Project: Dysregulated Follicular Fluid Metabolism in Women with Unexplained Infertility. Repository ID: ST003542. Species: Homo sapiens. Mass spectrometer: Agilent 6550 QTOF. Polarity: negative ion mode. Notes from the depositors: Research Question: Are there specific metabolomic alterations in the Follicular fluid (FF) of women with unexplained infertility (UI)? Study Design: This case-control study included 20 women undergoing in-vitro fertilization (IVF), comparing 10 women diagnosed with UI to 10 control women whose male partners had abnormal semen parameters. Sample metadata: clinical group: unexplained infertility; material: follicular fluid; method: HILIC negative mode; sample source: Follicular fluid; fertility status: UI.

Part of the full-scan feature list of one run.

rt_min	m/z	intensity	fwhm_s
17.40	109.027	7.4e2	112
17.40	759.544	6.4e2	17
17.40	756.662	6.4e2	24
17.45	315.066	4.2e3	49
17.45	183.026	1.5e3	118
17.45	774.663	1.4e3	19
17.45	849.630	1.2e3	23
17.45	530.201	7.6e2	34
17.45	170.014	7.5e2	51
17.45	270.037	7.3e2	54
17.45	461.158	7.0e2	46
17.45	296.076	5.9e2	23
17.45	877.657	4.6e2	16
17.45	700.602	4.2e2	16
17.46	257.065	1.8e3	132
17.46	321.205	1.5e3	29
17.46	559.319	1.4e3	31
17.46	431.166	1.3e3	281
17.46	415.104	1.2e3	22
17.46	210.970	1.1e3	41
17.46	251.036	9.5e2	32
17.46	414.103	8.8e2	44
17.46	341.189	8.3e2	39
17.46	419.120	8.0e2	20
17.46	502.202	7.2e2	53
17.46	267.066	7.0e2	62
17.46	365.039	6.9e2	14
17.46	776.654	6.7e2	20
17.46	360.101	6.5e2	20
17.46	703.586	6.5e2	22
17.46	404.139	5.6e2	19
17.46	268.079	5.4e2	19
17.46	879.649	4.7e2	14
17.51	373.078	4.2e3	192
17.51	418.070	2.5e3	126
17.51	253.016	2.3e3	58
17.51	669.450	1.9e3	29
17.51	402.131	1.5e3	19
17.51	389.109	1.3e3	63
17.51	362.129	1.2e3	33
17.51	198.951	1.2e3	40
17.51	435.076	1.1e3	82
17.51	333.099	1.1e3	142
17.51	301.028	8.3e2	42
17.51	433.168	7.3e2	50
17.51	310.987	6.7e2	39
17.51	173.078	6.2e2	44
17.51	655.432	6.2e2	16
17.57	325.013	3.6e3	157
17.57	153.016	2.5e3	126
17.57	327.014	2.1e3	43
17.57	403.300	1.4e3	27
17.57	246.052	1.3e3	200
17.57	119.015	9.6e2	201
17.57	304.057	8.4e2	63
17.57	342.020	8.4e2	115
17.57	232.060	6.1e2	32
17.62	234.917	4.6e3	17
17.62	214.910	1.9e3	17
17.62	774.145	8.4e2	110
17.62	137.024	7.5e2	49
17.62	138.018	5.9e2	13
17.62	294.884	5.5e2	13
17.62	344.031	5.1e2	27
17.67	208.930	4.4e3	27
17.67	286.907	3.6e3	19
17.67	115.918	3.3e3	30
17.67	154.944	3.3e3	19
17.67	210.927	2.7e3	19
17.67	292.886	2.5e3	19
17.67	233.919	2.2e3	19
17.67	288.904	2.1e3	19
17.67	174.951	1.0e3	17
17.67	310.896	1.0e3	13
17.67	617.055	9.8e2	58
17.67	274.876	7.9e2	13
17.67	572.065	6.5e2	54
17.67	287.907	6.1e2	13
17.67	639.015	5.1e2	23
17.67	956.821	4.3e2	13
17.75	172.954	2.9e3	24
17.75	194.902	2.9e3	29
17.75	827.115	2.6e3	205
17.75	841.132	1.2e3	213
17.75	755.131	1.0e3	186
17.75	258.916	8.5e2	32
17.75	841.007	6.4e2	25
17.75	829.122	6.2e2	50
17.75	272.879	5.6e2	12
17.75	861.021	5.3e2	28
17.75	372.103	4.9e2	19
17.75	356.989	4.7e2	20
17.79	842.129	1.8e3	193
17.79	193.975	8.6e2	104
17.79	897.015	6.2e2	65
17.79	879.024	6.0e2	17
17.79	855.016	5.6e2	29
17.83	171.828	2.0e3	171
17.83	140.973	2.0e3	165
17.83	773.142	1.5e3	103
17.83	431.084	1.2e3	126
17.83	195.972	1.1e3	157
17.83	515.057	7.8e2	34
17.83	152.033	5.4e2	41
17.83	917.014	5.4e2	24
17.91	169.830	3.6e3	161
17.91	379.079	1.6e3	67
17.91	828.119	1.4e3	192
17.91	117.926	1.3e3	168
17.91	724.074	9.0e2	132
17.91	664.090	8.0e2	149
17.91	443.090	7.4e2	21
17.91	378.085	7.2e2	69
17.91	699.005	6.8e2	51
17.91	791.012	6.7e2	21
17.91	833.022	6.0e2	17
17.91	759.012	5.8e2	31
17.91	931.028	5.6e2	23
17.91	747.011	5.4e2	23
17.91	953.019	5.1e2	30
17.96	802.131	7.7e2	161
17.96	793.015	5.7e2	18
17.96	700.593	5.7e2	37
17.96	905.022	4.9e2	19
17.96	671.003	4.8e2	15
17.99	616.054	2.3e3	205
17.99	287.066	1.3e3	67
17.99	318.056	8.4e2	58
17.99	625.005	7.2e2	20
17.99	719.012	7.2e2	23
17.99	745.528	6.3e2	27
17.99	451.115	6.3e2	15
17.99	850.635	6.2e2	31
17.99	763.018	6.0e2	25
17.99	333.094	5.9e2	25
17.99	971.027	5.6e2	41
17.99	921.027	5.6e2	55
17.99	764.626	5.5e2	31
17.99	979.024	5.3e2	34
17.99	645.004	5.1e2	30
17.99	732.009	4.8e2	20
18.05	377.080	4.2e3	66
18.05	142.970	1.7e3	161
18.05	123.946	1.1e3	151
18.05	384.129	9.3e2	118
18.05	951.005	6.7e2	23
18.05	853.010	6.1e2	43
18.05	556.215	6.0e2	20
18.05	999.037	5.9e2	36
18.05	715.013	5.5e2	38
18.05	173.825	5.4e2	27
18.05	659.529	4.9e2	18
18.10	289.064	2.0e3	149
18.10	125.943	8.2e2	56
18.10	137.889	7.7e2	153
18.10	653.004	7.5e2	69
18.10	763.003	6.1e2	32
18.10	998.108	5.9e2	36
18.10	983.024	5.8e2	42
18.11	669.014	7.2e2	60
18.11	757.003	6.9e2	29
18.11	829.009	6.7e2	36
18.11	947.003	6.6e2	29
18.11	859.022	6.5e2	25
18.11	372.110	6.1e2	11
18.11	891.010	5.9e2	11
18.11	741.009	5.4e2	13
18.11	969.004	5.1e2	15
18.16	760.617	7.6e2	104
18.16	703.001	7.3e2	39
18.16	442.097	7.0e2	31
18.16	705.003	7.0e2	26
18.16	833.012	7.0e2	46
18.16	837.010	6.7e2	36
18.16	629.375	6.5e2	23
18.16	821.012	6.3e2	30
18.16	813.020	5.6e2	12
18.16	931.016	5.4e2	44
18.16	899.003	5.4e2	25
18.16	541.184	4.8e2	25
18.16	242.982	4.2e2	21
18.17	436.067	7.8e2	23
18.17	710.998	6.8e2	31
18.17	703.483	6.7e2	74
18.17	745.024	6.3e2	30
18.17	754.995	6.0e2	27
18.17	756.135	4.9e2	64
18.24	813.136	8.2e2	168
18.24	736.997	8.0e2	23
18.24	349.081	7.6e2	59
18.24	144.966	7.0e2	35
18.24	560.999	6.9e2	31
18.24	961.008	6.7e2	19
18.24	530.198	6.6e2	31
18.24	957.012	6.3e2	40
18.24	513.172	6.3e2	20
18.24	909.030	6.2e2	24
18.24	622.991	5.4e2	14
18.28	386.143	1.2e3	62
18.28	370.114	9.8e2	137
18.28	360.101	8.3e2	60
18.28	725.004	7.5e2	47
18.28	742.995	7.3e2	35
18.28	849.009	7.3e2	65
18.28	907.027	6.6e2	23
18.28	620.994	6.3e2	30
18.28	750.612	5.9e2	30
18.28	779.011	5.8e2	46
18.28	737.599	5.5e2	16
18.28	335.118	5.2e2	16
18.30	167.833	3.0e3	149
18.30	330.083	1.1e3	88
18.30	885.003	8.4e2	26
18.30	755.004	7.9e2	45
18.30	869.008	7.6e2	57
18.30	578.992	7.2e2	37
18.30	472.164	7.1e2	31
18.30	638.993	6.7e2	14
18.30	186.074	5.9e2	54
18.30	681.014	5.8e2	11
18.30	925.024	5.2e2	58
18.30	626.998	4.8e2	27
18.34	366.244	3.3e3	259
18.34	717.008	7.0e2	39
18.34	678.986	6.9e2	34
18.34	943.006	6.8e2	52
18.34	899.019	6.2e2	22
18.34	861.006	6.0e2	41
18.34	842.996	5.9e2	12
18.34	671.012	5.9e2	15
18.34	516.214	4.4e2	14
18.35	801.128	2.4e3	223
18.35	855.004	6.8e2	38
18.35	933.021	6.6e2	46
18.35	985.031	6.4e2	27
18.35	827.015	6.3e2	14
18.35	790.998	6.0e2	38
18.35	887.005	5.4e2	39
18.35	310.985	5.3e2	14
18.35	499.158	5.0e2	13
18.37	298.031	1.2e3	142
18.37	391.091	1.1e3	109
18.37	558.195	1.1e3	191
18.37	735.011	8.0e2	51
18.37	318.090	7.2e2	102
18.37	769.000	6.9e2	56
18.37	945.016	6.7e2	92
18.37	887.018	6.6e2	32
18.37	865.014	6.0e2	36
18.37	596.991	6.0e2	28
18.37	836.997	5.9e2	16
18.41	238.047	2.1e3	163
18.41	135.892	2.0e3	219
18.41	340.041	8.8e2	37
18.41	137.023	8.0e2	111
18.41	841.015	7.4e2	57
18.41	871.014	6.5e2	54
18.41	939.025	6.4e2	11
18.41	445.175	6.3e2	37
18.41	171.016	5.7e2	17
18.47	861.017	8.0e2	127
18.47	739.012	7.2e2	13
18.47	937.007	6.9e2	31
18.47	891.012	6.8e2	37
18.47	807.004	6.7e2	47
18.47	135.028	6.3e2	36
18.47	763.011	6.3e2	47
18.47	313.095	6.1e2	48
18.47	917.022	5.7e2	10
18.51	163.001	1.4e3	258
18.51	473.166	1.1e3	113
18.51	853.007	7.8e2	71
18.51	823.011	7.2e2	44
18.51	753.002	7.2e2	71
18.51	769.012	7.1e2	18
18.51	637.065	7.0e2	60
18.51	365.043	7.0e2	62
18.51	367.055	6.4e2	21
18.51	401.170	6.2e2	22
18.51	711.092	5.8e2	51
18.51	975.027	5.5e2	31
18.55	953.021	7.6e2	40
18.55	724.996	7.5e2	14
18.55	114.931	7.1e2	25
18.55	787.011	7.0e2	17
18.55	883.014	7.0e2	82
18.55	197.969	6.9e2	25
18.55	467.305	6.6e2	48
18.55	696.997	6.5e2	87
18.55	889.025	6.5e2	30
18.55	793.012	6.4e2	25
18.55	797.018	6.3e2	27
18.60	132.897	1.2e3	192
18.60	803.011	7.8e2	80
18.60	804.995	7.8e2	53
18.60	139.002	7.4e2	43
18.60	291.057	7.0e2	21
18.60	173.042	6.4e2	36
18.60	989.032	5.6e2	21
18.66	911.020	8.1e2	76
18.66	880.643	7.7e2	96
18.66	607.006	7.5e2	32
18.66	144.966	7.0e2	22
18.66	909.015	6.7e2	71
18.66	672.998	6.6e2	69
18.66	637.015	6.5e2	20
18.66	556.214	6.4e2	30
18.66	985.021	6.0e2	61
18.66	778.996	5.8e2	21
18.70	327.022	1.7e3	142
18.70	401.073	8.2e2	161
18.70	939.014	8.0e2	32
18.70	795.011	7.2e2	91
18.70	310.986	6.6e2	15
18.70	705.009	6.6e2	26
18.70	496.992	6.5e2	54
18.70	877.015	6.4e2	20
18.70	263.049	6.2e2	80
18.70	681.011	6.2e2	20
18.70	669.003	5.9e2	27
18.70	727.004	5.7e2	55
18.70	409.098	5.5e2	53
18.76	878.640	1.5e3	72
18.76	528.216	8.5e2	80
18.76	855.019	7.9e2	37
18.76	329.197	6.5e2	22
18.76	967.022	6.5e2	42
18.76	415.143	5.9e2	32
18.76	281.082	5.7e2	23
18.76	951.005	5.4e2	34
18.76	873.015	5.1e2	17
18.76	602.993	4.8e2	23
18.82	331.093	2.4e3	131
18.82	234.000	1.3e3	152
18.82	773.559	8.8e2	140
18.82	358.086	8.5e2	94
18.82	325.046	8.4e2	25
18.82	360.129	8.0e2	164
18.82	813.019	6.9e2	41
18.82	959.020	6.6e2	42
18.82	965.013	6.6e2	63
18.82	917.022	6.5e2	33
18.84	275.049	1.9e3	239
18.84	283.040	1.1e3	187
18.84	735.001	7.7e2	37
18.84	903.014	6.7e2	52
18.84	573.002	6.3e2	32
18.84	420.108	5.5e2	36
18.84	514.986	5.5e2	34
18.84	601.239	5.4e2	44
18.84	995.009	5.4e2	29
18.87	833.006	8.5e2	30
18.87	835.016	8.5e2	104
18.87	892.655	8.4e2	57
18.87	747.624	8.3e2	88
18.87	879.644	8.0e2	73
18.87	825.008	7.0e2	107
18.87	621.002	6.5e2	65
18.87	603.005	6.4e2	28
18.87	991.023	6.1e2	19
18.87	961.021	5.8e2	60
18.87	557.005	5.4e2	33
18.91	307.031	1.5e3	193
18.91	689.001	8.5e2	30
18.91	511.000	6.9e2	46
18.91	923.022	6.1e2	36
18.91	699.076	5.6e2	32
18.98	282.036	5.0e3	185
18.98	386.142	1.2e3	69
18.98	438.275	1.2e3	173
18.98	318.056	1.1e3	27
18.98	883.020	8.1e2	23
18.98	479.168	7.5e2	168
18.98	640.988	6.6e2	13
18.98	442.097	6.1e2	20
18.98	267.064	6.0e2	24
18.98	155.862	5.1e2	21
19.04	123.899	1.8e3	182
19.04	251.073	1.1e3	51
19.04	495.295	8.1e2	160
19.04	125.944	8.0e2	47
19.04	749.013	7.7e2	120
19.04	467.305	7.7e2	48
19.04	741.006	7.4e2	40
19.04	711.006	7.0e2	36
19.04	265.053	6.9e2	51
19.04	929.023	6.5e2	69
19.04	877.023	6.0e2	19
19.08	321.073	1.5e3	116
19.08	168.028	1.0e3	246
19.08	465.295	8.9e2	53
19.08	793.004	8.5e2	50
19.08	575.013	8.4e2	21
19.08	340.040	8.1e2	72
19.08	889.010	7.3e2	39
19.08	440.275	7.2e2	57
19.08	759.008	7.2e2	70
19.08	773.009	6.3e2	21
19.08	955.030	5.8e2	31
19.08	957.032	5.5e2	19
